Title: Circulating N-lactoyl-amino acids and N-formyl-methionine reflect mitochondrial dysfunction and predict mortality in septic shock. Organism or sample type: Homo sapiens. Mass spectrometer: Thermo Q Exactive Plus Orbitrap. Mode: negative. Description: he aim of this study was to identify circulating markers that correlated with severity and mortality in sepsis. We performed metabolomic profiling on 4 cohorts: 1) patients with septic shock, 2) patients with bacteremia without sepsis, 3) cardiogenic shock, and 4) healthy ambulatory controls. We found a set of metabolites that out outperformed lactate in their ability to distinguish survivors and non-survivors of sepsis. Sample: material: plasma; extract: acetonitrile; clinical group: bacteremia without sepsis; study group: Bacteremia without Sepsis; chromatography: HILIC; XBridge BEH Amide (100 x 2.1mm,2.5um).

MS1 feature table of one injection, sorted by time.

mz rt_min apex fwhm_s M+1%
382.162 1.75 5.6e4 12 -
288.610 1.75 5.2e4 7 -
256.629 1.77 4.5e5 6 36
262.070 1.77 2.6e5 37 33
478.295 1.77 2.3e5 6 33
243.899 1.77 1.4e5 10 -
552.331 1.77 1.2e5 6 -
161.914 1.77 1.2e5 10 -
540.331 1.77 7.5e4 6 -
821.566 1.77 7.1e4 11 44
245.895 1.77 5.9e4 6 -
129.077 1.77 5.8e4 13 -
110.976 1.77 4.1e4 8 -
426.214 1.79 2.0e5 13 -
214.033 1.79 1.1e5 12 -
191.056 1.79 9.0e4 11 -
162.940 1.79 6.8e4 11 -
847.583 1.79 6.2e4 12 48
147.947 1.79 4.3e4 23 -
125.900 1.79 4.0e4 11 -
425.124 1.79 3.8e4 12 -
440.193 1.79 3.8e4 7 -
476.278 1.81 6.4e5 7 26
263.023 1.81 3.3e5 11 10
869.674 1.81 6.1e4 19 -
398.124 1.81 4.3e4 10 -
164.018 1.81 4.2e4 15 -
461.004 1.83 2.1e5 8 -
452.279 1.83 1.7e5 7 -
169.048 1.83 7.3e4 8 -
266.086 1.83 5.3e4 13 -
733.551 1.83 4.8e4 7 -
223.065 1.83 4.6e4 6 -
216.078 1.83 4.4e4 13 -
200.057 1.83 4.0e4 8 -
394.056 1.85 6.3e5 11 15
117.030 1.85 6.2e5 12 -
222.114 1.85 2.2e5 15 -
395.007 1.85 2.0e5 12 -
117.071 1.85 1.6e5 11 -
209.082 1.85 8.0e4 15 -
427.271 1.85 7.3e4 11 -
510.034 1.85 5.5e4 6 -
138.020 1.85 5.5e4 25 -
399.001 1.85 4.8e4 12 -
143.046 1.85 4.7e4 15 -
139.076 1.85 4.5e4 15 -
172.088 1.85 3.9e4 11 -
171.103 1.87 2.0e5 43 -
136.892 1.87 1.6e5 18 -
411.111 1.87 1.3e5 14 -
249.113 1.87 1.2e5 19 -
101.981 1.87 5.3e4 12 -
512.031 1.87 4.8e4 6 -
446.088 1.87 4.8e4 5 -
134.895 1.89 5.5e5 19 -
132.868 1.89 1.7e5 18 -
274.079 1.89 1.0e5 11 -
134.865 1.89 8.4e4 15 -
168.030 1.89 5.7e4 25 -
240.036 1.89 5.2e4 6 -
331.061 1.91 2.9e5 13 18
221.039 1.91 1.6e5 19 -
243.056 1.91 1.1e5 12 -
133.051 1.91 1.0e5 12 -
135.895 1.91 6.0e4 27 -
119.947 1.91 5.5e4 12 -
156.024 1.91 4.7e4 9 -
161.064 1.91 4.1e4 7 -
432.981 1.93 9.0e5 11 12
430.984 1.93 7.6e5 11 13
211.084 1.93 7.1e5 13 7
149.061 1.93 6.8e5 18 11
268.997 1.93 5.7e5 12 8
113.097 1.93 3.4e5 18 -
243.992 1.93 2.6e5 13 -
172.958 1.93 1.4e5 14 -
199.018 1.93 1.4e5 11 -
564.288 1.93 1.3e5 9 -
197.043 1.93 1.3e5 15 -
215.015 1.93 9.9e4 9 -
436.975 1.93 8.6e4 9 -
175.025 1.93 7.4e4 8 -
220.098 1.93 7.3e4 14 -
168.981 1.93 6.7e4 11 -
154.087 1.93 5.6e4 15 -
108.020 1.93 5.3e4 13 -
219.023 1.93 4.9e4 15 -
162.020 1.93 4.8e4 13 -
223.171 1.93 4.7e4 18 -
164.986 1.93 4.6e4 12 -
136.863 1.93 4.1e4 20 -
127.113 1.93 4.0e4 19 -
230.983 1.93 3.8e4 7 -
239.093 1.95 1.8e5 13 -
213.017 1.95 1.8e5 9 -
115.037 1.95 1.2e5 14 -
415.219 1.95 9.7e4 15 -
183.066 1.95 8.8e4 18 -
197.118 1.95 6.2e4 19 -
96.960 1.95 5.8e4 14 -
176.984 1.95 3.8e4 13 -
367.037 1.97 4.1e5 9 15
223.055 1.97 3.6e5 13 12
222.992 1.97 3.4e5 9 -
188.072 1.97 2.6e5 19 -
608.314 1.97 9.9e4 9 -
520.261 1.97 9.4e4 8 -
481.281 1.97 9.3e4 20 -
211.030 1.97 6.6e4 12 -
151.032 1.97 6.4e4 17 -
100.986 1.97 5.8e4 9 -
547.297 1.97 5.6e4 14 -
213.063 1.97 5.1e4 5 -
182.032 1.97 5.0e4 9 -
532.235 1.97 4.8e4 9 -
125.900 1.97 4.5e4 9 -
233.155 1.97 4.3e4 25 -
169.834 1.97 4.2e4 9 -
130.066 1.99 9.7e5 14 11
391.286 1.99 7.7e5 26 27
493.242 1.99 7.6e5 7 24
537.269 1.99 6.2e5 8 23
449.216 1.99 5.5e5 8 23
341.182 1.99 5.4e5 13 17
412.219 1.99 4.1e5 15 17
413.239 1.99 4.0e5 14 22
457.266 1.99 3.9e5 14 22
179.035 1.99 3.6e5 17 11
581.295 1.99 3.5e5 7 26
369.213 1.99 3.3e5 14 16
501.292 1.99 2.6e5 11 30
283.076 1.99 2.3e5 17 16
405.190 1.99 1.9e5 8 -
174.056 1.99 1.9e5 14 -
545.319 1.99 1.6e5 11 34
325.187 1.99 1.5e5 13 -
127.076 1.99 1.3e5 15 -
227.129 1.99 1.3e5 9 -
117.929 1.99 1.2e5 9 -
563.319 1.99 1.1e5 19 -
625.321 1.99 1.1e5 6 -
307.070 1.99 1.1e5 6 -
160.040 1.99 1.1e5 13 -
237.034 1.99 9.3e4 8 -
197.022 1.99 8.4e4 6 -
186.077 1.99 8.2e4 25 -
221.067 1.99 7.9e4 14 -
242.176 1.99 7.8e4 20 -
407.187 1.99 7.4e4 6 -
239.050 1.99 6.6e4 14 -
271.094 1.99 6.6e4 12 -
589.346 1.99 5.6e4 12 -
146.082 1.99 5.4e4 8 -
197.093 1.99 5.0e4 19 -
166.984 1.99 4.9e4 11 -
479.265 1.99 4.8e4 21 -
193.051 1.99 4.8e4 15 -
171.066 1.99 4.5e4 9 -
565.290 1.99 4.3e4 6 -
487.328 1.99 3.9e4 8 -
371.105 1.99 3.9e4 5 -
275.036 1.99 3.8e4 5 -
473.225 1.99 3.8e4 6 -
208.065 1.99 3.8e4 6 -
80.917 2.01 7.3e5 4 -
78.919 2.01 6.1e5 4 -
456.245 2.01 5.4e5 17 24
87.045 2.01 5.0e5 18 -
298.076 2.01 2.0e5 11 -
147.045 2.01 1.9e5 19 -
368.193 2.01 1.1e5 14 -
136.991 2.01 9.0e4 11 -
119.050 2.01 8.8e4 20 -
250.109 2.01 8.6e4 8 -
189.041 2.01 7.2e4 12 -
163.051 2.01 7.2e4 11 -
427.261 2.01 6.9e4 5 -
200.129 2.01 6.0e4 15 -
96.970 2.01 6.0e4 11 -
235.109 2.01 5.6e4 11 -
434.291 2.01 5.4e4 22 -
311.140 2.01 4.9e4 6 -
345.156 2.01 4.7e4 29 -
535.254 2.01 4.5e4 11 -
240.088 2.01 4.1e4 7 -
134.047 2.01 4.0e4 26 -
120.057 2.01 3.8e4 30 -
293.055 2.02 1.8e5 5 -
122.976 2.02 1.1e5 12 -
191.033 2.02 9.3e4 12 -
151.045 2.02 6.4e4 19 -
285.182 2.02 4.9e4 13 -
371.192 2.02 4.3e4 12 -
187.098 2.02 4.3e4 26 -
181.010 2.02 4.2e4 9 -
297.156 2.02 3.9e4 9 -
500.271 2.04 5.2e5 18 20
476.931 2.04 2.4e5 6 -
478.928 2.04 1.6e5 6 -
